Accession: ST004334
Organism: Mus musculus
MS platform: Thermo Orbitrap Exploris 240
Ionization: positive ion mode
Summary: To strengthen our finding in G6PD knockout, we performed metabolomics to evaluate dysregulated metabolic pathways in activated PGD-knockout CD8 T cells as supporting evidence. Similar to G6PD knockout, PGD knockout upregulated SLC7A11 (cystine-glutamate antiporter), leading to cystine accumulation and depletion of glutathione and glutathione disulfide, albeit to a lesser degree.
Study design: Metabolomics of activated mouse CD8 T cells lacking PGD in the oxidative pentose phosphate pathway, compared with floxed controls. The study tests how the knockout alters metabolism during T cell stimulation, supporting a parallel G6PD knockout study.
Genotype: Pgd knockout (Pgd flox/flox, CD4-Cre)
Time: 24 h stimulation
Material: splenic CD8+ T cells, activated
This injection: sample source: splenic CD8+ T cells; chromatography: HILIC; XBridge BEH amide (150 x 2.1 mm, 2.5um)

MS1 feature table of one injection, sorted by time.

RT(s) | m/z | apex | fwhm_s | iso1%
1062 | 250.941 | 4.6e4 | 54 | -
1062 | 221.897 | 4.2e4 | 46 | -
1066 | 382.200 | 5.7e4 | 48 | -
1066 | 300.891 | 4.0e4 | 94 | -
1069 | 130.966 | 1.0e5 | 107 | -
1069 | 195.118 | 4.8e4 | 66 | -
1071 | 132.965 | 4.1e4 | 93 | -
1074 | 217.105 | 3.4e5 | 12 | -
1077 | 132.102 | 4.4e5 | 10 | -
1077 | 161.128 | 2.7e5 | 13 | -
1088 | 217.105 | 2.9e5 | 12 | -
1093 | 239.002 | 1.9e5 | 29 | -
1109 | 217.105 | 2.4e5 | 16 | -
1115 | 139.123 | 8.8e4 | 7 | -
1131 | 175.144 | 2.9e5 | 22 | 5
1140 | 246.181 | 2.3e5 | 15 | 7
1142 | 202.078 | 5.0e5 | 30 | -
1142 | 222.108 | 1.5e5 | 15 | 4
1152 | 176.961 | 2.3e5 | 68 | -
1153 | 199.009 | 3.6e5 | 52 | -
1153 | 239.002 | 3.0e5 | 61 | -
1153 | 223.045 | 3.0e5 | 89 | -
1157 | 151.096 | 6.3e5 | 19 | -
1163 | 199.009 | 3.8e5 | 9 | -
1170 | 179.128 | 3.7e4 | 24 | -
1174 | 357.249 | 5.9e4 | 26 | 17
